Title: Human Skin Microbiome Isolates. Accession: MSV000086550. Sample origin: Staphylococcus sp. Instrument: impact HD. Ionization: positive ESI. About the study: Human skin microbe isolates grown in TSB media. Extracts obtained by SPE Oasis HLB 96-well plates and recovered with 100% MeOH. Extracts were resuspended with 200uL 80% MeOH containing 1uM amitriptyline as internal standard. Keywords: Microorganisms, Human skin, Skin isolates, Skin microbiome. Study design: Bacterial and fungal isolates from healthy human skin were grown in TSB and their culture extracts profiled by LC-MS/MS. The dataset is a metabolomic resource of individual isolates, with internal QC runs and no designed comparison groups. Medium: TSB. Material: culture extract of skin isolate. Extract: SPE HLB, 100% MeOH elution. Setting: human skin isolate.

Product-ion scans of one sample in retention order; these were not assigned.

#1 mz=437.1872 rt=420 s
#m/z (Th)	I(rel)
84.0440	6.7
95.0153	5.5
211.1261	5.6
435.1957	10.7
435.2294	7.1
437.1863	100.0

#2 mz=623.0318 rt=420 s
#m/z (Th)	I(rel)
289.9297	7.1
331.9436	12.0
351.9508	10.0
393.9628	23.1
413.9706	15.9
415.9659	14.0
455.9827	19.1
457.9783	7.8
475.9889	22.8
477.9860	39.1
540.0041	100.0
541.0069	7.7
558.0154	30.4
623.0320	85.5

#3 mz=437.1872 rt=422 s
#m/z (Th)	I(rel)
183.1236	11.4
267.0991	9.6
319.1827	4.6
435.2233	4.6
437.1883	100.0

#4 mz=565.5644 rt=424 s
#m/z (Th)	I(rel)
123.0864	4.5
148.0481	4.3
281.2800	10.7
282.2654	92.6
283.2695	23.2
284.2797	10.0
299.2914	21.8
300.2933	9.5
309.3132	12.0
310.2985	100.0
311.3012	22.4
312.3116	12.8
327.3226	19.3
328.3301	5.9

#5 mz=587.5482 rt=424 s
#m/z (Th)	I(rel)
125.9625	2.7
227.0753	3.4
229.1329	3.6
255.2173	4.9
437.1899	5.4
475.9875	4.3
531.2980	2.7
558.0107	16.5
585.4427	5.9
587.5466	100.0

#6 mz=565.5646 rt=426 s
#m/z (Th)	I(rel)
109.0705	4.3
281.2809	13.8
282.2653	100.0
283.2689	20.0
284.2772	5.8
299.2935	18.7
300.3003	4.1
309.3156	8.9
310.2991	77.3
311.3035	26.0
312.3036	6.3
327.3264	13.7
328.3295	6.6
565.5643	5.6

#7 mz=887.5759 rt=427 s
#m/z (Th)	I(rel)
194.9788	1.6
299.2456	2.3
326.1975	0.8
383.2161	0.8
405.1225	0.9
523.4648	0.9
524.4718	2.0
645.3441	9.5
646.3554	2.8
717.4726	0.8
887.5753	100.0

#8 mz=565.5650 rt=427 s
#m/z (Th)	I(rel)
281.2819	14.6
282.2661	100.0
283.2672	28.5
284.2788	9.1
299.2915	25.0
300.2934	5.6
309.3165	12.9
310.2978	94.1
311.3020	25.3
312.3086	11.0
327.3249	26.6
328.3264	8.1
565.5673	9.1

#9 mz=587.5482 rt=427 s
#m/z (Th)	I(rel)
267.0963	2.4
393.9661	2.0
437.1881	4.3
475.9882	2.5
558.0161	11.4
585.4371	5.0
586.0474	4.6
587.5493	100.0

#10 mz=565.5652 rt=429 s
#m/z (Th)	I(rel)
281.2801	14.1
282.2655	98.5
283.2687	20.4
284.2830	4.3
299.2925	27.2
300.2995	4.1
309.3127	13.9
310.2985	100.0
311.2991	26.2
312.3152	4.4
327.3261	18.1
328.3271	4.5
565.5615	4.2

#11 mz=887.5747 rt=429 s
#m/z (Th)	I(rel)
194.9800	4.2
383.2172	2.3
523.4680	1.8
524.4651	1.4
587.5574	1.4
631.3371	2.2
645.3483	5.4
659.3804	1.5
717.4774	1.4
887.5760	100.0

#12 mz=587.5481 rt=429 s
#m/z (Th)	I(rel)
309.1542	1.4
393.9596	1.6
437.1801	1.9
475.1748	1.4
476.0029	1.9
558.0111	9.8
559.0197	1.6
585.4204	1.4
585.4825	1.4
586.0453	2.9
587.5476	100.0

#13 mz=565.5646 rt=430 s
#m/z (Th)	I(rel)
281.2794	16.4
282.2657	100.0
283.2692	29.4
284.2798	4.6
299.2926	16.4
300.2979	5.1
309.3140	17.6
310.2982	93.9
311.3021	25.6
312.3040	6.9
327.3260	17.0
328.3298	6.4
565.5727	4.6

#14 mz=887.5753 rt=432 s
#m/z (Th)	I(rel)
194.9794	1.7
381.2878	1.7
383.2205	2.4
627.3543	1.6
631.3259	1.8
645.3484	2.7
646.3433	3.1
887.5751	100.0

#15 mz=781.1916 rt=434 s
#m/z (Th)	I(rel)
223.0444	6.6
284.9970	7.7
299.0477	11.9
300.0497	6.6
301.0450	6.7
355.0609	17.6
356.0591	15.3
357.0595	16.9
358.0577	6.1
359.0193	6.0
361.0182	7.7
371.0935	6.6
372.0932	6.8
781.1909	100.0

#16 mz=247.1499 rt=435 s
#m/z (Th)	I(rel)
98.0258	5.9
107.0278	7.5
120.0505	14.6
124.0571	100.0
125.0593	8.2
148.0601	28.1
165.0890	5.9

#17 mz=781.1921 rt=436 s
#m/z (Th)	I(rel)
122.0667	8.3
223.0446	8.1
284.9970	5.7
285.9989	5.5
299.0505	11.4
300.0495	7.4
301.0470	10.0
355.0607	26.1
356.0598	16.5
357.0588	22.7
359.0172	10.4
361.0168	7.8
373.0906	5.6
781.1890	100.0

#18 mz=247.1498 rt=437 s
#m/z (Th)	I(rel)
83.0226	4.8
107.0279	11.0
120.0513	9.5
124.0573	100.0
125.0600	5.4
148.0601	30.7
149.0639	4.6
154.0495	4.3
165.0885	8.3

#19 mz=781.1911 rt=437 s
#m/z (Th)	I(rel)
223.0464	8.1
284.9961	5.7
299.0506	14.5
300.0515	5.8
301.0440	7.0
355.0607	17.0
356.0593	16.9
357.0604	18.8
358.0564	7.0
359.0210	9.7
361.0159	9.0
371.0908	7.0
373.0917	7.2
781.1907	100.0

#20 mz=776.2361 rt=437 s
#m/z (Th)	I(rel)
194.9816	16.4
223.0451	33.1
281.0397	14.6
284.9951	24.6
299.0486	53.1
300.0506	15.3
355.0607	100.0
356.0606	39.5
357.0573	22.0
359.0188	39.6
360.0193	20.1
371.0936	29.3
429.0830	28.6
430.0855	13.1

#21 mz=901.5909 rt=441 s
#m/z (Th)	I(rel)
127.0074	1.2
190.8770	1.5
212.0829	1.4
538.4908	1.7
645.3488	6.6
659.3597	2.5
899.4858	1.7
901.5895	100.0

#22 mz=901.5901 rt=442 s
#m/z (Th)	I(rel)
299.2486	1.3
313.2631	0.8
617.3099	1.2
645.3489	4.2
646.3510	3.1
647.3460	0.9
659.3609	4.2
660.3628	1.2
740.4731	1.2
901.5908	100.0

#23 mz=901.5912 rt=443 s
#m/z (Th)	I(rel)
299.2466	2.0
313.2661	1.0
538.4819	0.9
617.3192	2.0
631.3211	1.6
645.3501	5.3
646.3445	1.0
659.3601	2.8
897.4762	0.8
901.5909	100.0

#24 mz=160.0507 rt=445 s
#m/z (Th)	I(rel)
103.0222	6.4
115.0229	11.5
116.0232	4.6
117.0284	10.2
118.0359	4.5
130.0359	100.0
131.0419	8.4
132.0519	19.6
142.0391	7.1
143.0457	32.8
158.0349	4.1
160.0506	35.4

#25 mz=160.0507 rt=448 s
#m/z (Th)	I(rel)
103.0196	4.6
115.0231	20.5
117.0260	16.5
120.0243	5.0
130.0361	100.0
131.0397	12.4
132.0519	21.9
143.0458	22.7
160.0507	30.9

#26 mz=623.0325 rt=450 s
#m/z (Th)	I(rel)
289.9308	8.6
331.9437	14.0
351.9504	11.3
393.9630	23.9
413.9712	14.7
415.9658	13.8
455.9816	23.1
457.9769	7.4
475.9891	26.0
477.9854	41.6
540.0042	100.0
541.0070	9.2
558.0151	33.2
623.0317	87.1

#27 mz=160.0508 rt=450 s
#m/z (Th)	I(rel)
102.0583	6.7
105.0372	6.9
115.0232	24.8
116.0253	6.0
117.0254	15.0
118.0338	5.6
130.0364	100.0
131.0437	10.8
132.0517	35.5
142.0381	10.4
143.0455	32.3
144.0498	4.4
160.0500	46.8

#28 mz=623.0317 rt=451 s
#m/z (Th)	I(rel)
289.9293	6.7
331.9432	11.1
351.9503	9.6
393.9625	22.8
413.9693	14.2
415.9667	12.5
455.9819	19.4
457.9778	6.5
475.9886	24.3
477.9854	37.2
540.0040	100.0
541.0065	9.4
558.0153	34.4
623.0320	86.0

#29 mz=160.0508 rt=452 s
#m/z (Th)	I(rel)
103.0200	5.0
115.0234	22.1
117.0278	19.2
130.0366	100.0
131.0433	9.8
132.0527	18.5
142.0375	7.2
143.0467	27.5
158.0351	4.6
160.0509	19.4

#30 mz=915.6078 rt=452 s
#m/z (Th)	I(rel)
552.4999	1.8
645.3453	5.0
646.3529	1.4
673.3785	2.1
915.6058	100.0

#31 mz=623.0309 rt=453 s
#m/z (Th)	I(rel)
289.9302	7.6
331.9442	13.6
351.9510	9.4
393.9622	22.0
413.9713	16.2
415.9663	13.4
455.9819	20.7
457.9773	7.3
475.9902	22.2
477.9856	38.0
540.0036	100.0
541.0060	8.9
558.0154	32.6
623.0316	79.3

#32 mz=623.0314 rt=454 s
#m/z (Th)	I(rel)
289.9289	8.0
331.9428	13.3
351.9504	9.6
393.9631	24.1
413.9698	16.5
415.9658	18.5
455.9831	23.5
457.9767	9.3
475.9897	23.2
477.9848	41.9
540.0034	100.0
541.0072	9.0
558.0146	35.6
623.0319	87.2

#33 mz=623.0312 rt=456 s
#m/z (Th)	I(rel)
289.9291	7.7
331.9432	15.9
351.9513	8.6
393.9630	24.0
413.9703	14.5
415.9638	16.5
455.9811	21.5
457.9769	6.9
475.9898	20.9
477.9854	38.2
540.0035	100.0
541.0056	10.5
558.0143	34.3
623.0317	86.4

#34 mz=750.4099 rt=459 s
#m/z (Th)	I(rel)
709.3825	100.0
710.3871	37.8
711.3799	60.3
712.3875	26.3
713.3896	4.7

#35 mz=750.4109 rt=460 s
#m/z (Th)	I(rel)
709.3820	100.0
710.3861	52.5
711.3804	52.2
712.3838	24.1
713.3955	4.5

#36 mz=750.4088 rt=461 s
#m/z (Th)	I(rel)
709.3823	100.0
710.3855	54.4
711.3828	53.2
712.3817	20.1

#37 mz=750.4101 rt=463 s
#m/z (Th)	I(rel)
709.3837	100.0
710.3851	46.5
711.3800	45.6
712.3842	23.5
713.3901	4.1

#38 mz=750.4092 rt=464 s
#m/z (Th)	I(rel)
709.3818	100.0
710.3856	47.9
711.3838	60.0
712.3859	22.2

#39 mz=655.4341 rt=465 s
#m/z (Th)	I(rel)
169.1104	5.0
244.1133	15.0
283.2493	5.3
311.2862	6.7
445.2689	29.2
446.2696	12.7
460.2909	96.1
461.2939	32.7
462.3000	4.7
655.4327	100.0

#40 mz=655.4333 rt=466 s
#m/z (Th)	I(rel)
213.1414	5.5
244.1129	24.2
245.1120	6.4
255.1229	5.1
283.2488	8.5
311.2826	4.8
417.2359	5.9
445.2662	29.5
446.2699	11.0
460.2888	100.0
461.2944	40.7
462.2918	5.6
653.2921	6.7
655.4329	96.8

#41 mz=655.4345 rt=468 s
#m/z (Th)	I(rel)
244.1110	18.7
245.0944	8.1
283.2522	8.3
297.2686	5.5
310.1991	5.4
311.2805	6.6
398.3547	6.2
417.2345	4.8
445.2642	31.1
460.2907	99.6
461.2950	43.0
462.3129	7.6
478.3025	5.1
655.4321	100.0

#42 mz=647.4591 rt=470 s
#m/z (Th)	I(rel)
194.9813	3.9
244.1112	7.8
291.1010	6.5
292.1042	3.3
347.1680	21.6
348.1727	5.0
385.2186	4.1
441.2859	21.9
442.2885	7.9
592.3988	3.5
608.4240	3.8
609.4229	3.8
645.3480	4.2
647.4612	100.0

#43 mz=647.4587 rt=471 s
#m/z (Th)	I(rel)
147.0894	5.0
194.9827	3.8
244.1120	7.3
291.1069	6.9
347.1693	15.4
348.1711	3.2
403.2315	2.9
441.2899	12.8
442.2935	7.9
591.3976	5.7
592.4045	3.2
608.4213	9.5
609.4288	2.8
647.4582	100.0

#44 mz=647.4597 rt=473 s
#m/z (Th)	I(rel)
235.0306	3.5
244.1105	8.5
291.1017	11.5
347.1648	17.2
385.2169	4.8
403.2333	5.6
441.2884	20.2
442.2824	4.3
591.3950	4.4
592.3950	4.3
608.4271	11.9
609.4203	7.2
645.5549	3.1
647.4581	100.0

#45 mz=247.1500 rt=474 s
#m/z (Th)	I(rel)
83.0246	6.7
107.0277	7.7
120.0491	5.0
124.0573	100.0
125.0594	7.1
148.0605	29.6
154.0487	5.7
165.0898	14.9
189.0927	4.7

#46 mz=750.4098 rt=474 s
#m/z (Th)	I(rel)
709.3810	100.0
710.3862	49.1
711.3828	54.8
712.3828	20.0

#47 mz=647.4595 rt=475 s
#m/z (Th)	I(rel)
147.0892	8.9
194.9815	3.6
291.0989	9.1
292.1044	3.6
347.1669	21.9
348.1718	5.6
385.2163	4.8
441.2855	22.4
442.2900	6.6
591.3876	5.7
608.4248	10.6
609.4285	4.3
645.3570	4.1
647.4604	100.0

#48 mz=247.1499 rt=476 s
#m/z (Th)	I(rel)
83.0238	4.3
107.0284	11.4
124.0572	100.0
125.0601	6.0
148.0602	23.4
154.0481	4.2
165.0891	7.6

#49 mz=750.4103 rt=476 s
#m/z (Th)	I(rel)
709.3831	100.0
710.3869	49.3
711.3826	56.2
712.3835	19.3

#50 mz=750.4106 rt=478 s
#m/z (Th)	I(rel)
709.3821	100.0
710.3870	48.4
711.3821	55.0
712.3832	20.4
713.3887	5.2

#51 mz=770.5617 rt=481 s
#m/z (Th)	I(rel)
194.9814	28.9
198.9554	15.5
283.2500	75.9
284.2520	13.5
311.2823	100.0
312.2844	24.0
340.3109	35.4
341.3141	15.1
368.3407	22.4
369.3544	10.3
380.3100	9.6
408.3386	17.3
646.5791	7.5
770.5607	74.5

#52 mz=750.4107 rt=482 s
#m/z (Th)	I(rel)
283.2487	7.3
311.2834	8.0
709.3827	100.0
710.3860	51.0
711.3818	58.8
712.3842	24.4
713.3875	4.3

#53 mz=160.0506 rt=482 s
#m/z (Th)	I(rel)
103.0229	5.0
115.0236	9.8
116.0280	5.2
117.0258	11.9
130.0371	100.0
131.0433	6.5
132.0514	20.1
143.0448	16.7
158.0315	4.7
160.0511	34.7

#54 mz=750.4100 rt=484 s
#m/z (Th)	I(rel)
709.3838	100.0
710.3868	48.6
711.3820	56.0
712.3848	24.4

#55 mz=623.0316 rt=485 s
#m/z (Th)	I(rel)
289.9287	8.2
331.9433	18.7
351.9518	9.6
393.9621	30.5
413.9695	15.3
415.9652	14.3
455.9799	18.5
457.9760	6.8
475.9897	19.9
477.9845	42.4
540.0033	100.0
541.0090	9.7
558.0146	28.8
623.0318	83.9

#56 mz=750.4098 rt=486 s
#m/z (Th)	I(rel)
283.2502	6.3
311.2818	5.7
709.3828	100.0
710.3862	50.7
711.3812	54.4
712.3845	19.3
713.3901	5.8

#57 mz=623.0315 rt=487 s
#m/z (Th)	I(rel)
289.9279	8.5
331.9433	16.9
351.9482	8.4
393.9619	22.8
413.9693	17.6
415.9656	13.8
455.9813	19.6
457.9799	7.8
475.9906	21.7
477.9855	43.3
540.0035	100.0
541.0054	8.2
558.0169	30.6
623.0322	78.7

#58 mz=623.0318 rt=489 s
#m/z (Th)	I(rel)
331.9423	11.5
333.9372	5.6
351.9511	7.3
373.9576	6.1
393.9652	23.8
413.9692	16.3
415.9664	12.7
455.9806	21.1
475.9888	21.7
477.9841	40.2
540.0045	100.0
541.0083	8.4
558.0129	32.2
623.0316	78.0

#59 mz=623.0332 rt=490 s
#m/z (Th)	I(rel)
289.9283	8.9
331.9411	13.6
351.9481	7.6
393.9648	26.4
413.9694	14.4
415.9646	16.5
455.9827	17.2
457.9786	7.2
475.9888	22.0
477.9833	43.0
540.0037	100.0
541.0045	9.4
558.0154	31.5
623.0320	87.4

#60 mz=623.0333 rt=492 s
#m/z (Th)	I(rel)
289.9299	8.2
331.9438	14.6
351.9521	8.4
393.9624	23.0
395.9612	5.9
413.9699	14.4
415.9653	14.4
455.9834	18.7
475.9878	25.8
477.9849	39.4
540.0048	100.0
541.0079	6.3
558.0145	29.1
623.0312	78.2

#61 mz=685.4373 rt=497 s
#m/z (Th)	I(rel)
685.4374	100.0

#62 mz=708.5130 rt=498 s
#m/z (Th)	I(rel)
439.1995	13.0
495.2621	79.6
496.2652	21.8
497.2738	5.8
551.3270	100.0
552.3319	36.4
553.3370	6.8
607.3900	91.6
608.3927	38.5
609.3962	5.5
663.4523	63.8
664.4567	28.3
665.4534	4.2

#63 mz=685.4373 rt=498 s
#m/z (Th)	I(rel)
685.4367	100.0

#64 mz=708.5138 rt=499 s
#m/z (Th)	I(rel)
439.1958	16.6
440.2039	4.1
495.2625	89.5
496.2633	22.2
497.2688	4.2
551.3257	100.0
552.3328	35.7
553.3349	5.0
607.3895	80.8
608.3935	29.9
609.3945	10.9
663.4529	53.7
664.4593	31.9
665.4597	7.4

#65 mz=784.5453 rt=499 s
#m/z (Th)	I(rel)
105.0373	83.1
122.0662	81.0
123.0707	12.2
124.0575	100.0
125.0622	8.0
495.2637	56.3
496.2668	10.1
551.3248	75.6
552.3297	37.3
607.3881	58.9
608.3923	32.9
663.4547	47.7
664.4581	33.3
781.4964	7.5

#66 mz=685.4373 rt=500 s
#m/z (Th)	I(rel)
685.4372	100.0

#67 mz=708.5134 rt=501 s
#m/z (Th)	I(rel)
383.1356	4.9
439.1955	22.4
495.2619	88.1
496.2657	24.0
497.2672	7.7
551.3281	100.0
552.3303	34.4
553.3345	6.4
607.3903	73.0
608.3950	39.1
609.3922	5.7
663.4568	63.9
664.4567	34.7
665.4615	9.1

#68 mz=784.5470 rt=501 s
#m/z (Th)	I(rel)
105.0372	100.0
122.0669	98.2
123.0683	6.8
124.0576	80.2
125.0589	12.5
495.2630	36.1
496.2654	12.9
551.3263	60.0
552.3271	27.9
607.3894	66.7
608.3931	31.7
663.4506	55.0
664.4575	24.4
782.1846	6.9

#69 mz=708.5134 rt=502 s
#m/z (Th)	I(rel)
439.2031	12.3
440.2030	7.4
495.2633	100.0
496.2657	28.0
497.2697	8.8
551.3278	86.3
552.3326	34.1
553.3352	6.0
607.3893	77.9
608.3946	41.6
609.3958	10.2
663.4537	54.0
664.4565	26.7
665.4606	6.5

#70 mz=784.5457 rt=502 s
#m/z (Th)	I(rel)
105.0373	68.1
122.0661	65.0
123.0717	11.9
124.0570	100.0
125.0612	7.1
495.2629	48.3
496.2657	16.9
551.3270	59.8
552.3303	28.3
607.3917	58.7
608.3933	33.5
663.4554	60.5
664.4543	24.9
665.4628	7.1

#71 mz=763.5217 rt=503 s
#m/z (Th)	I(rel)
101.0382	100.0
102.0400	11.0
158.9395	4.5
194.9817	5.8
495.2592	6.3
551.3223	10.9
607.3858	12.4
608.3911	6.4
663.4504	4.6
664.4576	4.0

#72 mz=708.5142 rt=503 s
#m/z (Th)	I(rel)
439.1966	21.0
495.2630	100.0
496.2654	31.8
497.2693	6.4
551.3260	79.2
552.3314	35.4
553.3433	5.6
607.3906	68.8
608.3944	34.5
609.3930	6.4
663.4551	41.3
664.4581	28.6
665.4626	7.3

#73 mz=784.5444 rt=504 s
#m/z (Th)	I(rel)
105.0378	66.0
106.0411	6.7
122.0663	56.2
123.0677	7.1
124.0575	100.0
439.1960	6.0
495.2610	38.9
496.2639	12.4
551.3265	57.1
552.3312	17.1
607.3907	69.5
608.3952	36.4
663.4547	42.1
664.4596	27.6

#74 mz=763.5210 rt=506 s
#m/z (Th)	I(rel)
101.0378	100.0
102.0932	10.0
226.9290	4.2
495.2663	7.2
496.2638	4.7
551.3251	14.1
607.3961	14.0
663.4525	6.7

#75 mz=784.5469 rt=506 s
#m/z (Th)	I(rel)
105.0376	63.2
122.0669	77.8
124.0571	100.0
125.0575	6.1
495.2640	41.7
496.2663	17.1
551.3260	60.5
552.3294	28.6
553.3333	5.9
607.3933	68.4
608.3945	29.2
663.4547	42.7
664.4589	17.3
665.4625	6.3

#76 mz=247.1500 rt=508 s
#m/z (Th)	I(rel)
83.0248	6.8
107.0270	8.0
124.0574	100.0
148.0608	17.8
165.0891	11.3

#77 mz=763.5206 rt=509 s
#m/z (Th)	I(rel)
101.0373	100.0
102.0382	6.2
102.0951	9.2
226.9324	4.5
495.2643	10.6
551.3295	17.1
607.3853	15.6
663.4553	9.8

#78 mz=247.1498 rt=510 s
#m/z (Th)	I(rel)
107.0281	6.4
124.0573	100.0
125.0594	6.1
148.0608	19.3
165.0898	13.6

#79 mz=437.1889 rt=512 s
#m/z (Th)	I(rel)
113.0425	5.2
183.1271	7.6
267.0939	6.4
435.2141	15.9
437.1855	100.0

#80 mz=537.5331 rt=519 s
#m/z (Th)	I(rel)
90.9424	4.7
256.2495	5.1
281.2797	17.2
282.2652	100.0
283.2691	18.2
284.2777	4.1
299.2924	18.8

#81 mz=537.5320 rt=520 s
#m/z (Th)	I(rel)
158.9381	5.5
256.2484	4.5
281.2811	16.2
282.2655	100.0
283.2680	25.6
299.2925	23.0
311.2807	4.3

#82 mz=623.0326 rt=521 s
#m/z (Th)	I(rel)
269.9234	8.0
289.9313	7.2
331.9417	9.9
351.9518	9.1
393.9623	21.5
413.9699	15.2
415.9615	14.5
455.9813	20.7
475.9908	23.4
477.9854	31.4
540.0049	100.0
541.0081	6.5
558.0133	25.4
623.0325	72.6

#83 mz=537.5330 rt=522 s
#m/z (Th)	I(rel)
90.9422	12.8
158.9377	13.2
226.9346	10.0
256.2481	12.6
281.2809	26.4
282.2659	100.0
283.2683	18.7
284.2748	6.1
299.2938	27.9
300.2944	5.8

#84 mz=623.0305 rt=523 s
#m/z (Th)	I(rel)
289.9281	10.6
331.9454	14.9
351.9516	11.9
393.9612	24.2
413.9665	19.1
415.9659	16.9
455.9804	20.6
457.9781	9.1
475.9884	24.4
477.9861	44.1
540.0036	100.0
541.0073	10.8
558.0192	36.1
623.0331	86.5

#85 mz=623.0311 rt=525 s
#m/z (Th)	I(rel)
269.9234	8.0
331.9420	9.3
351.9502	8.6
393.9608	32.1
413.9727	18.5
415.9625	18.7
455.9831	15.2
457.9801	8.6
475.9895	36.9
477.9825	43.3
540.0021	100.0
541.0059	10.1
558.0165	34.5
623.0311	88.7

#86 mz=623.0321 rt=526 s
#m/z (Th)	I(rel)
291.9238	7.9
331.9403	12.8
351.9525	9.3
373.9544	9.2
393.9613	29.1
413.9661	13.4
415.9665	10.6
455.9782	22.6
475.9917	21.8
477.9846	34.1
540.0042	96.7
541.0071	9.5
558.0167	29.0
623.0309	100.0

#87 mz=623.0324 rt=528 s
#m/z (Th)	I(rel)
269.9239	7.1
289.9298	9.5
331.9444	11.6
351.9529	10.0
393.9619	19.4
413.9715	11.3
415.9656	15.3
455.9822	15.6
475.9854	18.6
477.9870	37.6
540.0043	100.0
541.0070	9.4
558.0115	37.1
623.0300	76.1

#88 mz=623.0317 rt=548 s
#m/z (Th)	I(rel)
290.9137	5.5
331.9440	8.9
351.9493	10.1
393.9612	20.7
413.9710	16.9
415.9657	15.4
455.9840	14.8
457.9787	6.3
475.9883	22.9
477.9851	37.6
540.0034	100.0
541.0071	8.5
558.0167	31.0
623.0324	91.5

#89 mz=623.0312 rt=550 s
#m/z (Th)	I(rel)
309.9374	5.7
331.9424	10.1
351.9486	7.0
353.9478	5.6
393.9647	20.6
413.9693	14.3
415.9669	13.0
455.9809	20.7
475.9881	24.9
477.9853	36.4
540.0027	100.0
541.0048	9.8
558.0125	35.8
623.0312	87.3

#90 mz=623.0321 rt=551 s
#m/z (Th)	I(rel)
331.9411	9.5
349.9540	5.0
351.9476	7.3
393.9630	22.3
413.9687	13.8
415.9665	12.3
455.9836	16.4
457.9777	5.5
475.9888	21.4
477.9848	34.7
540.0040	100.0
541.0055	7.4
558.0143	31.4
623.0323	82.2

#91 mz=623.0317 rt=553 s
#m/z (Th)	I(rel)
331.9434	11.8
351.9517	7.0
353.9463	7.6
393.9626	25.0
413.9713	12.4
415.9643	10.3
455.9816	19.7
457.9809	8.0
475.9894	16.6
477.9859	34.4
540.0036	100.0
541.0059	12.5
558.0114	33.8
623.0309	93.4
